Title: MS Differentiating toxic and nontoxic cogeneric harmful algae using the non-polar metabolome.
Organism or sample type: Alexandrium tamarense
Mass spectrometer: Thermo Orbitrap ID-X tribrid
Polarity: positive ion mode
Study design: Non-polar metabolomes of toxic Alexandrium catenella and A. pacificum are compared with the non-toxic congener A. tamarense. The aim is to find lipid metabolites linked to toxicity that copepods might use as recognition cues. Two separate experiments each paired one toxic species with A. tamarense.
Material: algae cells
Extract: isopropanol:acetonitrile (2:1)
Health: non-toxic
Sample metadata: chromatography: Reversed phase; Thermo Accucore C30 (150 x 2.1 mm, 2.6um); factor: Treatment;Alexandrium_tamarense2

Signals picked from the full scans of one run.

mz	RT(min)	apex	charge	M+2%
693.507	4.81	8.4e5	1	17
703.470	4.81	6.8e5	1	-
1199.940	4.81	1.6e6	1	33
1275.971	4.81	1.2e6	1	52
618.509	4.81	1.1e6	1	-
1115.924	4.82	3.3e6	1	33
566.598	4.83	3.0e6	1	-
1268.956	4.83	1.1e6	1	43
1344.987	4.83	1.0e6	1	43
580.614	4.84	1.6e6	1	-
1301.988	4.84	8.0e5	1	-
778.590	4.85	4.6e6	1	16
747.662	4.85	4.3e6	1	-
736.543	4.85	3.0e6	1	15
1141.940	4.85	1.6e6	1	30
1225.956	4.85	1.5e6	1	35
685.436	4.85	1.2e6	1	-
840.587	4.85	1.0e6	1	-
661.560	4.85	8.1e5	1	-
1102.849	4.85	7.5e5	1	19
1427.021	4.86	2.6e6	1	49
1370.958	4.86	1.5e6	1	39
615.498	4.86	1.3e6	1	-
1294.972	4.87	2.4e6	1	34
1251.971	4.87	1.8e6	1	31
707.491	4.87	1.1e6	-	-
702.567	4.87	9.9e5	1	18
808.630	4.88	4.9e6	1	15
813.585	4.88	1.2e6	1	21
633.507	4.88	7.5e5	-	-
660.556	4.89	2.1e6	-	-
786.603	4.90	1.1e6	1	19
763.527	4.91	1.6e6	1	-
586.483	4.91	7.6e5	1	-
631.549	4.92	1.3e6	-	-
565.423	4.93	2.2e6	1	7
436.342	4.93	1.1e6	-	-
492.405	4.93	7.1e5	-	-
732.556	4.94	2.6e6	1	15
588.520	4.94	7.5e5	1	-
778.560	4.95	8.4e5	1	-
960.692	4.95	8.3e5	1	-
984.692	4.96	7.3e5	1	28
587.465	4.97	3.7e6	1	8
644.525	4.97	1.3e6	1	7
780.575	4.97	1.0e6	1	-
1151.940	4.97	9.2e5	1	36
907.713	4.99	2.6e6	1	18
479.494	5.00	2.7e6	1	-
566.598	5.00	1.6e6	1	9
804.575	5.00	1.4e6	1	-
747.661	5.00	1.4e6	1	16
580.614	5.00	9.0e5	1	-
786.646	5.01	8.9e5	1	11
670.541	5.01	7.0e5	1	-
770.651	5.02	4.3e6	1	12
687.496	5.04	3.0e6	1	14
710.572	5.04	2.0e6	1	12
661.480	5.06	4.7e6	1	9
944.719	5.06	1.6e6	1	25
287.201	5.07	4.1e6	1	-
660.556	5.07	3.4e6	1	12
1275.971	5.07	9.6e5	1	-
880.609	5.07	7.2e5	1	24
684.556	5.08	3.0e6	1	15
732.556	5.08	2.5e6	1	17
1251.971	5.08	1.9e6	1	41
615.498	5.08	1.5e6	-	-
692.619	5.08	1.2e6	1	13
313.274	5.08	1.2e6	1	-
622.541	5.08	8.3e5	1	-
630.546	5.09	3.4e6	1	-
644.561	5.09	1.5e6	-	-
628.551	5.09	8.7e5	1	-
966.682	5.10	1.1e6	-	-
255.174	5.10	8.5e5	-	-
928.724	5.10	8.5e5	1	-
706.635	5.10	8.3e5	1	-
832.609	5.10	7.4e5	1	-
696.650	5.11	7.6e5	1	-
566.514	5.13	7.4e5	1	-
663.496	5.15	2.4e6	1	12
936.692	5.15	1.1e6	1	-
1006.770	5.15	1.1e6	1	29
964.724	5.15	6.9e5	1	26
1020.786	5.15	6.8e5	1	31
684.203	5.15	4.7e6	1	31
606.546	5.15	1.0e6	-	-
686.572	5.15	8.6e5	1	-
735.661	5.16	2.7e6	1	18
583.470	5.16	7.7e5	-	-
703.602	5.17	1.2e6	1	-
616.497	5.18	1.2e6	1	-
693.578	5.18	1.1e6	1	13
789.543	5.18	1.0e6	1	20
717.618	5.18	6.9e5	1	-
812.619	5.19	8.9e5	1	-
761.677	5.20	3.0e6	1	12
1070.802	5.21	1.1e6	1	27
1014.739	5.21	7.4e5	1	29
582.509	5.21	7.4e5	1	-
952.702	5.21	6.7e5	1	33
1056.786	5.22	1.6e6	1	29
741.575	5.22	1.4e6	1	15
882.624	5.23	1.2e6	1	18
720.661	5.23	8.8e5	-	-
629.523	5.23	7.8e5	1	-
624.640	5.24	1.6e6	1	-
607.541	5.24	1.1e6	-	-
1151.940	5.24	6.8e5	1	31
986.708	5.25	2.4e6	1	29
566.514	5.25	1.3e6	1	-
638.656	5.25	1.2e6	1	-
950.687	5.25	8.6e5	-	-
1068.669	5.26	7.4e5	1	-
636.556	5.27	3.8e6	1	10
537.535	5.27	3.6e6	1	7
538.483	5.27	2.7e6	1	8
521.456	5.27	2.3e6	1	-
1199.016	5.27	2.2e6	1	25
629.454	5.27	1.7e6	1	11
293.248	5.27	1.4e6	1	-
1010.708	5.27	1.3e6	1	27
588.499	5.27	1.1e6	1	-
794.591	5.27	1.0e6	1	-
656.542	5.27	9.3e5	1	-
681.468	5.27	9.2e5	1	17
652.532	5.27	7.8e5	1	-
257.190	5.27	4.2e6	1	-
573.488	5.27	3.1e6	1	8
239.179	5.27	2.8e6	1	-
567.438	5.27	2.7e6	-	-
313.274	5.27	2.1e6	1	-
335.258	5.27	1.8e6	1	-
578.514	5.27	1.6e6	1	-
967.685	5.27	1.0e6	-	-
1157.929	5.27	8.0e5	1	30
624.556	5.28	1.7e6	1	10
799.605	5.28	1.6e6	-	-
655.539	5.29	1.7e6	-	-
780.577	5.29	7.8e5	1	-
792.575	5.30	3.7e6	1	11
659.572	5.30	3.1e6	1	11
678.614	5.30	1.0e6	-	-
909.537	5.31	2.8e6	1	18
1229.987	5.32	1.5e6	1	36
681.554	5.32	1.2e6	1	-
532.439	5.32	7.6e5	1	-
639.496	5.33	2.9e6	1	10
1088.833	5.33	1.3e6	1	31
662.572	5.33	9.1e5	1	12
704.630	5.33	8.8e5	1	15
746.677	5.34	7.7e5	1	-
568.442	5.35	9.1e5	-	-
589.494	5.36	9.2e5	1	-
646.577	5.37	2.7e6	1	10
765.543	5.38	7.9e5	1	-
564.535	5.38	7.2e5	1	-
719.593	5.38	1.8e6	1	-
613.624	5.38	1.6e6	1	-
627.640	5.38	9.6e5	1	-
548.501	5.38	6.6e5	1	-
735.661	5.39	1.4e6	1	-
1189.008	5.39	7.4e5	1	54
311.237	5.40	9.5e5	1	-
924.692	5.40	8.6e5	1	-
944.718	5.40	7.9e5	-	-
623.503	5.41	2.4e6	1	10
800.604	5.41	1.0e6	1	-
962.708	5.41	7.9e5	1	-
702.547	5.41	7.3e5	1	-
1299.047	5.42	4.1e6	1	44
679.470	5.42	2.2e6	1	13
925.532	5.42	1.3e6	1	26
173.448	5.42	7.8e5	-	-
918.682	5.42	7.4e5	1	-
688.578	5.43	1.8e6	1	-
314.277	5.43	1.4e6	-	-
385.274	5.43	1.3e6	1	-
731.483	5.44	7.1e5	-	-
782.593	5.45	2.1e6	1	12
779.564	5.45	1.3e6	1	-
693.614	5.46	2.0e6	1	14
948.671	5.46	1.0e6	1	-
1330.018	5.47	4.3e6	1	46
632.525	5.47	2.6e6	1	-
1325.063	5.47	1.7e6	1	41
452.483	5.47	1.3e6	1	-
649.519	5.47	1.3e6	1	-
968.697	5.47	1.0e6	1	-
764.640	5.47	7.4e5	1	-
173.449	5.47	6.8e5	-	-
339.289	5.48	3.4e6	1	-
667.530	5.48	3.3e6	1	16
891.527	5.48	2.6e6	1	24
719.630	5.48	1.6e6	1	-
1024.674	5.48	9.7e5	-	-
1356.034	5.49	3.6e6	1	42
886.677	5.49	2.1e6	1	13
705.486	5.49	1.1e6	1	-
